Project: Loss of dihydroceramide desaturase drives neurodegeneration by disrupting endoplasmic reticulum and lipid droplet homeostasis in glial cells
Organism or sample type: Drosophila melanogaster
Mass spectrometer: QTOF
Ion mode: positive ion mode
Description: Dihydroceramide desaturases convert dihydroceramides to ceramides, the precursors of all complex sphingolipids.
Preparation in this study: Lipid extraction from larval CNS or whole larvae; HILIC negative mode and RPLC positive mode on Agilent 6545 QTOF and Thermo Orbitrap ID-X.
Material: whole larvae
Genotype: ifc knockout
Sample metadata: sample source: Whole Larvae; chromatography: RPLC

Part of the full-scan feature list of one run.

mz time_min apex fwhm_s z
184.073 14.88 9.9e3 8 -
730.542 14.89 1.1e7 11 1
1460.072 14.89 2.2e5 6 1
1482.553 14.89 1.6e4 7 2
809.517 14.90 2.3e4 6 1
1106.795 14.90 9.3e3 8 2
549.488 14.91 6.5e4 6 1
826.544 14.91 2.0e4 6 1
741.529 14.91 1.8e4 11 -
692.522 14.96 1.5e4 12 1
753.023 14.96 2.9e4 13 -
768.495 14.97 8.0e4 15 1
752.522 14.98 7.4e5 15 1
738.507 14.99 2.7e4 6 1
465.394 14.99 1.9e4 6 1
742.536 15.00 2.2e4 14 1
257.211 15.00 1.2e4 6 1
500.431 15.01 7.3e4 6 1
283.227 15.01 8.8e3 6 1
789.594 15.01 1.0e4 18 1
505.387 15.02 6.0e4 5 1
521.361 15.02 1.2e4 6 1
788.591 15.04 1.7e4 18 -
734.497 15.06 1.3e4 6 1
704.524 15.08 4.5e5 7 1
835.533 15.08 3.3e4 13 -
575.504 15.09 7.8e4 12 1
726.505 15.09 6.8e4 6 1
852.560 15.09 4.3e4 13 1
857.515 15.09 2.6e4 9 1
662.477 15.11 3.3e5 6 1
684.458 15.11 4.8e4 6 1
102.177 15.11 1.9e5 12 -
744.554 15.11 2.5e4 6 1
740.519 15.12 1.2e4 7 -
692.522 15.16 1.9e4 7 1
794.510 15.17 6.5e4 9 1
768.551 15.17 1.8e4 9 1
846.523 15.17 1.7e4 8 1
778.538 15.18 5.8e5 9 1
